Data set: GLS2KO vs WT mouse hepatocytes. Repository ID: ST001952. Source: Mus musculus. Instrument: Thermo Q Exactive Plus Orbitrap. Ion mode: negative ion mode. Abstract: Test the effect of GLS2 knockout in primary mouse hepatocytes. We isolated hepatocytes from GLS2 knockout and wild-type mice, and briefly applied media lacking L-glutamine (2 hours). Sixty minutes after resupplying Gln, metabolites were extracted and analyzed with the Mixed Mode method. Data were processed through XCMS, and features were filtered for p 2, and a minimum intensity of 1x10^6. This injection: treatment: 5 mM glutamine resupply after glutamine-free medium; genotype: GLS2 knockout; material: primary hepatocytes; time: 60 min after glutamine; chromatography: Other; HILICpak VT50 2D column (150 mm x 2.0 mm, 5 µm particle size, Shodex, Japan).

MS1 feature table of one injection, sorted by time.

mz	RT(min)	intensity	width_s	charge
126.8856	22.92	5.6e4	10	-
126.9258	22.92	4.4e4	16	-
652.8036	22.98	5.0e4	43	-
98.8485	22.99	1.3e5	7	-
96.8721	22.99	1.2e5	7	-
100.8425	22.99	4.0e4	7	-
127.0523	23.01	8.5e4	7	-
99.0505	23.01	4.5e4	4	-
158.9257	23.02	1.0e5	11	-
343.0211	23.02	1.0e5	28	1
486.9203	23.02	6.9e4	42	-
126.9254	23.02	4.6e4	9	-
127.0512	23.04	2.3e5	9	-
101.0245	23.04	1.3e5	68	-
97.0673	23.04	1.2e5	12	-
114.9365	23.04	9.1e4	45	-
286.0108	23.04	9.0e4	48	-
69.0096	23.04	6.6e4	29	-
127.6020	23.04	5.0e4	10	-
217.8363	23.04	4.5e4	50	-
126.9513	23.04	4.2e4	4	-
388.9434	23.08	8.9e4	36	-
215.8381	23.08	8.6e4	37	-
271.9950	23.09	1.9e5	33	1
172.0101	23.09	8.9e4	38	-
300.9545	23.11	5.6e4	34	-
116.9348	23.11	4.1e4	29	-
99.0497	23.12	1.7e5	3	-
97.0673	23.12	1.3e5	3	-
101.0498	23.12	5.1e4	3	-
126.7601	23.14	1.0e5	10	-
98.8493	23.14	5.6e4	10	-
127.0522	23.15	1.5e5	5	-
99.0503	23.15	8.0e4	8	-
122.9762	23.15	7.0e4	16	-
97.0679	23.15	6.1e4	8	-
131.0352	23.17	2.1e5	4	-
121.0298	23.17	1.1e5	5	-
101.0610	23.17	4.7e4	6	-
99.0089	23.17	4.5e4	18	-
147.0303	23.18	2.0e5	4	-
202.0727	23.18	1.4e5	4	1
130.0875	23.18	1.2e5	6	-
171.0667	23.18	4.3e4	5	-
173.0823	23.18	3.9e4	4	-
316.0217	23.19	6.7e4	22	-
96.9605	23.22	4.9e4	4	-
318.0188	23.22	4.7e4	19	-
313.8916	23.24	2.0e5	17	-
298.9195	23.24	1.6e5	10	-
342.9265	23.24	1.4e5	39	-
369.9546	23.24	8.1e4	16	1
290.9660	23.24	7.1e4	28	-
99.0504	23.24	5.6e4	5	-
327.3005	23.24	5.1e4	4	-
126.7601	23.25	1.9e5	4	-
97.0677	23.25	1.2e5	3	-
328.5159	23.25	6.6e4	4	-
126.8854	23.30	9.3e4	6	-
126.9249	23.30	6.8e4	4	-
226.8308	23.30	5.7e4	21	-
126.9515	23.30	5.5e4	4	-
126.8843	23.32	5.1e4	8	-
126.5567	23.32	4.1e4	16	-
126.8591	23.35	4.1e4	6	-
126.2140	23.37	5.5e4	16	-
127.0516	23.38	2.5e5	8	-
126.9252	23.38	9.1e4	12	-
127.6027	23.38	5.4e4	14	-
126.9518	23.40	7.2e4	23	-
126.8850	23.41	8.5e4	6	-
126.9512	23.41	5.2e4	8	-
554.8256	23.43	5.6e4	44	-
384.9292	23.43	4.8e4	14	-
91.0038	23.44	2.0e5	4	-
126.8590	23.44	6.3e4	10	-
83.0253	23.45	1.1e5	23	-
85.0045	23.47	7.3e4	68	-
91.0039	23.48	2.3e5	6	-
126.7599	23.48	1.5e5	4	-
127.0522	23.48	1.2e5	4	-
128.9597	23.48	9.0e4	37	-
126.2136	23.48	6.6e4	8	-
344.8418	23.48	6.1e4	42	-
336.8882	23.50	1.4e5	51	-
356.8978	23.50	1.3e5	31	1
370.9135	23.50	1.2e5	17	-
284.9165	23.50	9.0e4	46	-
456.8475	23.50	5.0e4	32	-
127.0525	23.53	1.1e5	3	-
126.8852	23.53	6.3e4	7	-
126.5567	23.53	5.0e4	7	-
74.9427	23.53	4.1e4	7	-
126.9255	23.54	5.9e4	9	-
102.0562	23.60	2.4e5	38	-
83.0253	23.60	1.6e5	34	-
366.8239	23.61	5.7e4	33	-
464.8010	23.61	4.3e4	32	-
126.2143	23.64	5.5e4	5	-
194.9680	23.66	4.4e4	34	-
91.0039	23.67	2.5e5	9	-
246.8643	23.67	2.1e5	37	-
72.9933	23.67	1.4e5	23	-
232.9449	23.67	7.3e4	44	-
99.0090	23.67	4.3e4	31	-
143.0352	23.69	4.4e4	10	-
126.7602	23.70	8.2e4	9	-
126.2138	23.72	5.7e4	6	-
126.9519	23.73	5.9e4	22	-
126.5567	23.73	4.8e4	9	-
127.6019	23.75	5.7e4	15	-
127.0522	23.78	1.2e5	4	-
119.0353	23.78	9.1e4	18	-
126.8860	23.78	5.0e4	5	-
127.0520	23.79	8.3e4	7	-
128.9597	23.79	7.9e4	166	-
160.0618	23.80	1.2e5	42	1
126.8853	23.80	9.6e4	3	-
126.9246	23.80	8.7e4	3	-
314.8521	23.80	4.1e4	19	-
254.9269	23.82	6.8e4	32	-
99.0498	23.82	6.4e4	4	-
75.0752	23.82	4.6e4	5	-
126.9257	23.83	8.7e4	4	-
294.0367	23.83	6.5e4	35	-
72.9933	23.85	1.2e5	4	-
126.8843	23.85	6.3e4	4	-
126.0311	23.85	6.0e4	263	-
126.8592	23.85	4.4e4	9	-
126.9253	23.86	8.2e4	9	-
202.0726	23.86	6.0e4	27	-
275.0221	23.91	7.6e4	8	-
133.0368	23.91	4.8e4	7	-
72.9933	23.94	1.6e5	10	-
217.0166	23.94	7.3e4	15	-
201.0022	23.94	6.6e4	12	-
274.9555	23.94	6.5e4	14	-
87.0089	23.94	5.2e4	20	-
133.7625	23.94	5.2e4	5	-
74.9425	23.94	5.0e4	4	-
132.2724	23.94	5.0e4	9	-
282.9091	23.95	2.2e5	12	1
289.0183	23.95	1.6e5	9	1
252.9736	23.95	1.5e5	12	-
222.9841	23.95	1.0e5	12	-
133.0643	23.97	4.5e4	12	-
200.9896	24.03	7.2e4	14	-
101.0246	24.04	9.0e4	43	-
145.0621	24.04	6.5e4	53	-
127.0520	24.07	1.6e5	4	-
126.2136	24.07	5.9e4	16	-
127.6026	24.07	5.8e4	19	-
126.9515	24.07	5.4e4	8	-
78.9592	24.10	1.9e5	7	-
126.7592	24.11	2.7e5	4	-
83.0253	24.11	1.3e5	6	-
126.8584	24.11	6.1e4	11	-
323.0295	24.14	7.7e4	15	-
126.8593	24.16	4.0e4	6	-
126.2143	24.17	5.2e4	11	-
126.9524	24.17	4.4e4	8	-
210.9504	24.20	4.0e4	45	-
72.9933	24.26	7.1e4	4	-
126.9260	24.26	5.2e4	7	-
91.0039	24.28	2.3e5	21	-
83.0253	24.28	1.3e5	12	-
126.9255	24.32	9.4e4	7	-
126.8851	24.32	9.0e4	9	-
126.8841	24.32	4.8e4	3	-
232.9324	24.34	3.9e4	45	-
126.7597	24.35	1.5e5	10	-
127.6022	24.35	6.3e4	4	-
126.2136	24.35	6.3e4	10	-
126.8855	24.37	1.0e5	9	-
126.9516	24.37	6.2e4	12	-
114.9892	24.38	1.2e5	3	-
99.0497	24.39	5.1e4	6	-
372.9372	24.41	3.0e5	111	-
128.0355	24.41	2.2e5	22	-
78.9592	24.41	1.1e5	10	-
126.9254	24.41	8.3e4	4	-
127.2546	24.41	3.9e4	11	-
126.8586	24.42	6.2e4	19	-
127.6018	24.42	6.0e4	9	-
126.5566	24.42	5.2e4	12	3
160.9764	24.47	2.5e5	74	1
159.9797	24.47	2.4e5	9	1
114.9890	24.47	1.9e5	35	-
130.9837	24.47	8.3e4	47	-
127.6027	24.47	7.0e4	13	-
126.2141	24.47	6.9e4	6	-
272.9593	24.47	5.0e4	54	1
142.9839	24.47	4.4e4	69	-
240.8859	24.47	4.0e4	89	-
69.0096	24.47	3.9e4	20	-
126.7595	24.48	1.9e5	4	-
83.0253	24.50	1.4e5	9	-
78.9592	24.50	8.5e4	27	-
126.9522	24.51	8.2e4	8	-
142.9964	24.51	7.7e4	29	-
72.9933	24.51	6.3e4	22	-
126.9515	24.59	5.1e4	5	-
147.0302	24.60	1.0e5	14	-
126.7602	24.60	9.2e4	5	-
91.0039	24.62	2.3e5	8	-
126.9520	24.66	5.7e4	4	-
127.0524	24.68	6.7e4	5	-
145.0145	24.68	4.5e4	23	-
83.0253	24.70	1.4e5	14	-
91.0038	24.72	2.4e5	4	-
101.0246	24.72	7.4e4	18	-
98.8485	24.72	6.2e4	7	-
74.9424	24.72	3.8e4	7	-
91.0037	24.75	2.0e5	6	-
76.0123	24.75	5.6e4	7	-
126.7602	24.78	1.5e5	9	-
126.8856	24.81	9.6e4	4	-
126.8845	24.82	1.0e5	4	-
126.9247	24.82	1.0e5	6	-
126.9251	24.84	8.3e4	8	-
126.7589	24.85	2.5e5	9	-
126.8855	24.85	9.3e4	5	-
126.8849	24.87	8.2e4	4	-
189.0521	24.87	5.6e4	16	-
126.9256	24.90	6.7e4	12	-
127.0523	24.93	8.6e4	5	-
101.0246	24.93	7.5e4	4	-
126.9247	24.93	7.2e4	5	-
127.0518	24.94	1.4e5	5	-
126.8585	24.94	4.2e4	7	-
78.9592	24.96	4.9e4	5	-
308.8736	24.99	4.4e4	82	-
102.0562	25.00	2.7e5	58	-
91.0039	25.00	2.6e5	8	-
83.0253	25.00	1.5e5	16	-
188.9896	25.00	4.5e4	90	-
128.0354	25.02	2.4e5	78	1
182.9890	25.02	2.3e5	122	-
226.9665	25.02	2.1e5	87	-
292.7738	25.02	9.9e4	89	-
72.9933	25.02	8.2e4	25	-
126.2139	25.02	7.8e4	7	-
187.1092	25.02	6.0e4	315	-
294.9541	25.02	5.9e4	65	1
127.6022	25.03	7.8e4	6	-
91.0039	25.05	2.2e5	6	-
83.0253	25.05	1.3e5	10	-
98.8487	25.12	5.9e4	4	-
126.2142	25.12	5.7e4	8	-
99.0496	25.12	4.4e4	8	-
127.0511	25.14	3.0e5	8	-
102.0562	25.15	2.3e5	21	-
69.0096	25.15	4.4e4	42	-
126.9525	25.15	4.4e4	6	-
91.0039	25.16	2.3e5	7	-
211.8831	25.16	8.1e4	105	-
126.2137	25.16	5.9e4	4	-
85.0045	25.18	6.7e4	127	-
127.0521	25.20	1.9e5	6	-
126.7598	25.24	1.9e5	6	-
126.9510	25.28	4.2e4	8	-
126.9248	25.30	9.1e4	4	-
126.8851	25.33	8.7e4	5	-
126.9516	25.34	6.1e4	10	-
126.9253	25.37	1.0e5	12	-
91.0038	25.39	1.9e5	4	-
126.7598	25.40	1.2e5	10	-
99.0497	25.40	5.9e4	4	-
127.6017	25.40	5.7e4	8	-
75.0752	25.40	4.0e4	4	-
250.8408	25.42	2.8e5	80	-
83.0253	25.42	1.4e5	26	-
89.0246	25.42	8.4e4	65	-
323.9724	25.42	7.2e4	55	-
126.8584	25.42	6.9e4	22	-
98.8485	25.42	5.3e4	5	-
126.8854	25.43	9.4e4	7	-
126.9261	25.43	4.8e4	7	-
127.0525	25.45	6.8e4	6	-
102.0562	25.49	2.7e5	35	-
224.9035	25.49	1.3e5	75	-
310.0528	25.49	4.7e4	61	-
99.0498	25.53	7.0e4	4	-
98.8485	25.53	5.5e4	5	-
75.0752	25.53	4.3e4	4	-
72.9932	25.55	7.7e4	20	-
127.6023	25.56	5.9e4	21	-
126.9516	25.56	5.7e4	6	-
126.8842	25.59	4.2e4	5	-
99.0497	25.61	4.7e4	9	-
69.0096	25.61	4.2e4	32	-
126.9524	25.62	5.5e4	4	-
91.0039	25.64	2.6e5	6	-
102.9570	25.64	4.4e4	9	-
83.0253	25.65	1.5e5	58	-
160.0618	25.65	1.1e5	132	-
142.9964	25.65	1.0e5	110	-
72.9933	25.65	8.3e4	11	-
126.8587	25.65	7.0e4	8	-
116.0356	25.65	6.2e4	283	-
172.9108	25.65	4.8e4	26	-
126.7592	25.68	2.6e5	5	-
126.9512	25.68	4.4e4	5	-
495.9511	25.73	4.9e4	22	-
126.9513	25.73	4.3e4	3	-
127.0512	25.75	2.3e5	4	-
127.6025	25.75	5.5e4	3	-
91.0039	25.80	2.1e5	4	-
126.7598	25.80	1.1e5	3	-
126.9250	25.80	9.2e4	6	-
126.8850	25.80	8.3e4	7	-
72.9933	25.80	6.7e4	9	-
126.9521	25.81	6.1e4	8	-
414.0446	25.83	9.4e4	22	-
473.9694	25.83	5.4e4	20	-
98.8487	25.83	5.0e4	4	-
126.2132	25.83	4.2e4	10	-
126.8586	25.84	4.8e4	16	-
126.8842	25.86	5.0e4	6	-
126.9514	25.86	4.2e4	7	-
126.9252	25.87	9.9e4	12	-
126.2140	25.90	5.1e4	24	-
89.0246	25.93	6.8e4	20	-
126.8855	25.93	5.9e4	12	-
76.0125	25.94	5.0e4	3	-
218.0674	25.96	6.1e4	14	1
91.0039	25.97	2.2e5	8	-
127.6022	25.97	5.1e4	24	-
126.8856	26.00	5.0e4	6	-
156.0305	26.02	1.3e5	6	-
127.0522	26.02	8.2e4	9	-
128.0355	26.06	1.8e5	19	-
126.8587	26.07	5.1e4	8	-
126.9524	26.10	4.5e4	6	-
196.0232	26.14	8.5e4	15	1
126.9514	26.14	3.9e4	3	-
91.0039	26.16	2.2e5	9	-
72.9933	26.16	8.3e4	22	-
174.0412	26.16	6.4e4	17	1
156.0306	26.17	2.4e5	16	-
126.7600	26.17	1.3e5	4	-
172.0983	26.23	2.9e5	19	-
182.9890	26.23	1.7e5	22	-
134.0474	26.23	1.3e5	76	-
126.9515	26.26	4.6e4	6	-
91.0039	26.31	2.6e5	11	1
126.9519	26.32	4.9e4	25	-
126.8853	26.34	8.8e4	10	-
126.9251	26.34	8.2e4	4	-
72.9933	26.35	8.0e4	6	-
99.0497	26.35	5.6e4	6	-
98.8486	26.35	5.2e4	4	-
89.0246	26.37	7.4e4	16	-
126.9253	26.37	6.0e4	13	-
69.0096	26.37	3.9e4	46	-
172.0983	26.38	2.8e5	4	-
662.1055	26.38	2.4e5	36	1
224.9036	26.38	1.6e5	22	-
126.7600	26.38	1.5e5	4	-
540.0549	26.38	1.0e5	36	1
730.0948	26.38	6.0e4	36	1
175.0808	26.38	4.6e4	505	-
91.0039	26.40	2.6e5	5	-
72.9933	26.40	8.4e4	10	-
126.8852	26.45	4.2e4	13	-
158.9788	26.46	2.7e5	41	-
76.0124	26.52	6.6e4	4	-
99.0497	26.58	4.3e4	6	-
126.7591	26.59	2.9e5	7	-
128.0354	26.59	2.1e5	86	-
126.2136	26.59	4.9e4	17	-
127.6026	26.59	4.7e4	12	-
96.9698	26.62	1.3e5	24	-
126.8590	26.62	4.5e4	9	-
126.9517	26.64	5.1e4	5	-
76.0124	26.65	5.8e4	6	-
72.9933	26.68	6.4e4	19	-
126.7599	26.70	7.7e4	4	-
127.0514	26.71	1.9e5	6	-
211.8831	26.71	8.8e4	288	-
126.9515	26.71	5.2e4	5	-
126.8851	26.71	4.9e4	4	-
264.8176	26.71	3.9e4	156	-
126.8584	26.73	5.3e4	11	-
83.0253	26.76	1.1e5	14	-
127.0510	26.77	2.1e5	5	-
126.7596	26.82	1.1e5	5	-
126.9248	26.82	9.7e4	7	-
127.0519	26.83	2.3e5	4	-
126.8846	26.83	8.4e4	5	-
83.0253	26.85	1.1e5	4	-
96.9698	26.85	9.7e4	21	-
126.8851	26.85	8.4e4	6	-
126.2138	26.85	6.2e4	9	-
127.6021	26.85	6.1e4	12	-
126.8585	26.85	5.1e4	7	-
126.9518	26.86	5.9e4	10	-
126.8851	26.89	7.8e4	10	-
126.9260	26.91	6.0e4	4	-
126.8583	26.93	5.0e4	6	-
